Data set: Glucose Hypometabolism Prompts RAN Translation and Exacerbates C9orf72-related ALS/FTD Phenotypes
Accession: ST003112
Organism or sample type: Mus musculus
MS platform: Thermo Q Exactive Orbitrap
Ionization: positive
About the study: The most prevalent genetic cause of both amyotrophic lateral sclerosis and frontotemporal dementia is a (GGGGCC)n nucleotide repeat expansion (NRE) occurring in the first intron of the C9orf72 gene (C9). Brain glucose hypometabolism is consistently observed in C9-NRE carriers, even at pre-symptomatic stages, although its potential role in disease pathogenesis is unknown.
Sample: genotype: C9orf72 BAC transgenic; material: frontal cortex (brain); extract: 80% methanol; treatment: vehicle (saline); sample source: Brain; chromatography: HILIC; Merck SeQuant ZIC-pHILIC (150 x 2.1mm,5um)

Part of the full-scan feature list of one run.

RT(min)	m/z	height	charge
7.56	188.127	6.2e4	-
7.56	159.091	3.7e4	-
7.56	204.133	2.4e4	-
7.56	184.144	2.3e4	-
7.56	245.089	2.0e4	-
7.56	232.048	2.0e4	-
7.56	208.063	2.0e4	-
7.56	175.118	1.7e4	-
7.58	194.022	9.5e4	-
7.58	151.057	4.5e4	-
7.58	311.034	3.9e4	-
7.58	117.065	2.8e4	-
7.58	289.052	2.4e4	-
7.58	270.057	1.8e4	-
7.58	98.975	1.4e4	-
7.60	104.053	1.4e5	-
7.60	163.125	2.8e4	-
7.60	151.055	2.0e4	-
7.60	276.024	1.6e4	-
7.60	234.014	1.6e4	-
7.60	226.164	1.5e4	-
7.62	286.104	2.5e5	1
7.62	224.112	3.6e4	-
7.62	182.092	1.6e4	-
7.65	150.112	6.8e4	-
7.65	309.137	2.6e4	-
7.65	237.195	1.7e4	-
7.65	165.065	1.6e4	-
7.67	160.108	1.9e4	-
7.67	400.886	1.7e4	-
7.67	159.076	1.6e4	-
7.67	226.072	1.5e4	-
7.69	168.065	7.4e4	-
7.69	283.139	3.2e4	-
7.69	181.020	1.6e4	-
7.71	222.004	2.8e5	-
7.71	199.038	1.3e5	-
7.71	203.102	3.4e4	-
7.71	186.076	2.4e4	-
7.74	128.953	2.3e5	-
7.74	148.060	1.2e5	-
7.74	129.102	9.7e4	-
7.74	262.175	2.6e4	-
7.74	221.020	1.8e4	-
7.74	286.941	1.7e4	-
7.74	182.025	1.6e4	-
7.76	144.927	6.1e4	-
7.76	146.018	5.4e4	-
7.76	220.970	2.8e4	-
7.76	196.096	2.7e4	-
7.76	75.100	2.6e4	-
7.76	316.079	2.5e4	-
7.76	237.978	1.8e4	-
7.76	321.913	1.7e4	-
7.76	332.044	1.6e4	-
7.78	104.992	8.9e4	-
7.78	181.096	4.0e4	-
7.78	344.983	3.1e4	-
7.78	158.012	2.9e4	-
7.78	168.945	2.9e4	-
7.78	338.883	1.8e4	-
7.78	283.115	1.6e4	-
7.78	379.993	1.5e4	-
7.80	227.085	1.3e5	-
7.80	173.078	8.9e4	-
7.80	154.133	8.8e4	-
7.80	176.128	7.3e4	-
7.80	150.077	5.7e4	-
7.80	148.042	3.4e4	-
7.80	97.039	2.6e4	-
7.80	163.139	2.6e4	-
7.80	208.127	2.0e4	-
7.80	98.071	1.9e4	-
7.80	201.052	1.9e4	-
7.80	278.954	1.7e4	-
7.82	195.122	1.8e5	-
7.82	150.054	3.4e4	-
7.82	235.912	3.1e4	-
7.82	218.033	2.9e4	-
7.82	205.104	2.8e4	-
7.82	223.008	2.1e4	-
7.82	210.169	1.7e4	-
7.85	113.107	6.2e4	-
7.85	195.113	3.4e4	-
7.85	174.112	3.3e4	-
7.85	330.059	2.3e4	-
7.85	210.112	2.0e4	-
7.85	214.126	1.7e4	-
7.85	377.227	1.6e4	-
7.85	175.086	1.5e4	-
7.85	266.149	1.5e4	-
7.85	188.091	1.5e4	-
7.87	244.079	8.5e4	-
7.87	294.154	4.9e4	-
7.87	163.127	3.1e4	-
7.87	227.060	1.6e4	-
7.87	106.050	1.5e4	-
7.89	155.081	9.8e4	-
7.89	166.107	8.0e4	-
7.89	276.126	4.9e4	-
7.89	204.086	3.3e4	-
7.89	251.138	2.6e4	-
7.89	288.202	2.0e4	-
7.89	261.144	1.7e4	-
7.89	202.143	1.7e4	-
7.89	169.133	1.5e4	-
7.89	142.948	1.4e4	-
7.91	147.076	3.0e4	-
7.91	339.132	2.7e4	-
7.91	236.037	2.6e4	-
7.91	269.123	2.6e4	-
7.91	284.159	2.3e4	-
7.91	176.091	2.2e4	-
7.91	126.074	1.9e4	-
7.91	292.991	1.8e4	-
7.91	316.952	1.6e4	-
7.91	200.164	1.4e4	-
7.93	190.107	8.4e4	-
7.93	166.072	5.5e4	-
7.93	305.162	3.8e4	-
7.93	216.122	2.7e4	-
7.93	92.070	2.5e4	-
7.93	257.073	2.2e4	-
7.93	257.149	2.2e4	-
7.93	163.086	1.4e4	-
7.95	192.122	9.0e4	-
7.95	117.102	7.1e4	-
7.95	135.002	6.1e4	-
7.95	334.963	3.4e4	-
7.95	252.015	3.0e4	-
7.95	228.195	2.8e4	-
7.95	186.995	2.8e4	-
7.95	218.936	1.8e4	-
7.95	228.083	1.6e4	-
7.95	271.139	1.5e4	-
7.95	213.130	1.4e4	-
7.95	165.065	1.4e4	-
7.97	180.101	4.5e4	-
7.97	239.138	3.1e4	-
7.97	172.107	2.0e4	-
7.97	152.099	1.7e4	-
7.99	228.097	4.8e4	-
7.99	128.081	4.3e4	-
7.99	158.165	3.1e4	-
8.01	152.070	1.8e5	-
8.01	212.127	1.5e5	-
8.01	213.123	1.5e5	-
8.01	134.117	1.4e5	-
8.01	215.138	9.4e4	-
8.01	217.118	8.9e4	-
8.01	141.102	4.5e4	-
8.01	233.914	3.6e4	-
8.01	194.084	3.5e4	-
8.01	174.076	2.0e4	-
8.01	170.117	2.0e4	-
8.01	203.125	1.6e4	-
8.04	172.115	8.2e4	-
8.04	118.090	4.9e4	-
8.04	116.064	4.6e4	-
8.04	193.143	4.1e4	-
8.04	156.101	2.9e4	-
8.04	163.140	2.9e4	-
8.04	149.059	2.2e4	-
8.04	214.179	1.6e4	-
8.04	156.065	1.5e4	-
8.04	201.123	1.5e4	-
8.04	206.139	1.5e4	-
8.04	181.036	1.4e4	-
8.06	252.143	3.6e4	-
8.06	134.071	2.4e4	-
8.06	261.180	2.3e4	-
8.06	263.084	2.1e4	-
8.06	115.050	2.0e4	-
8.06	179.127	1.8e4	-
8.06	192.101	1.6e4	-
8.06	371.238	1.5e4	-
8.08	74.060	1.3e5	-
8.08	106.065	2.8e4	-
8.08	257.099	2.1e4	-
8.08	214.098	2.1e4	-
8.08	228.122	1.6e4	-
8.08	115.123	1.5e4	-
8.08	98.975	1.4e4	-
8.10	103.086	1.4e5	-
8.10	162.050	4.1e4	-
8.10	279.062	2.9e4	-
8.10	235.080	2.3e4	-
8.10	200.175	2.2e4	-
8.10	245.149	2.2e4	-
8.10	257.080	2.1e4	-
8.10	167.117	1.9e4	-
8.10	219.174	1.9e4	-
8.10	120.101	1.6e4	-
8.10	218.211	1.6e4	-
8.12	94.065	1.8e5	1
8.12	287.116	1.0e5	-
8.12	270.147	4.6e4	-
8.12	133.076	3.0e4	-
8.12	290.268	2.8e4	-
8.12	133.079	2.4e4	-
